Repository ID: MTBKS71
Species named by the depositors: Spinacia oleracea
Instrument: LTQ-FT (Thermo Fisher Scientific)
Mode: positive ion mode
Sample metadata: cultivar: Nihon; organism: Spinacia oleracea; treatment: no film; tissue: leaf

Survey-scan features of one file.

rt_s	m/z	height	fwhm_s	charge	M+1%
1898	425.270	1.1e4	27	-	-
1898	368.567	7.5e3	20	-	-
1900	614.267	1.7e4	44	-	-
1900	308.001	1.2e4	14	-	-
1901	691.078	1.6e4	13	-	-
1901	552.865	1.2e4	16	-	-
1901	502.607	8.6e3	14	-	-
1901	394.904	7.9e3	14	-	-
1903	921.418	9.2e3	16	-	-
1903	460.722	7.3e3	13	-	-
1905	747.289	1.9e4	13	1	43
1905	691.036	9.5e3	5	-	-
1905	729.278	7.3e3	18	1	63
1905	378.030	7.3e3	35	-	-
1907	614.288	1.7e4	21	-	-
1909	350.117	2.6e4	22	-	-
1909	460.701	8.4e3	11	-	-
1911	502.583	9.1e3	20	-	-
1911	992.958	8.1e3	11	-	-
1912	552.859	1.6e4	27	-	-
1912	394.901	1.3e4	12	-	-
1912	425.275	1.2e4	18	-	-
1912	502.599	1.1e4	18	-	-
1912	460.716	1.1e4	13	-	-
1912	368.577	8.6e3	23	-	-
1914	789.783	1.4e4	31	-	-
1914	309.998	1.2e4	27	-	-
1914	308.001	1.2e4	20	-	-
1914	1105.684	1.0e4	34	-	-
1916	460.710	1.0e4	16	-	-
1919	425.288	1.3e4	9	-	-
1919	394.912	1.2e4	9	-	-
1919	502.611	1.2e4	9	-	-
1921	614.310	1.1e4	13	-	-
1923	713.172	1.1e4	9	1	37
1925	469.354	2.5e4	182	-	-
1925	460.716	7.3e3	9	-	-
1927	552.857	1.0e4	11	-	-
1927	541.617	7.5e3	35	-	-
1929	614.263	1.1e4	11	-	-
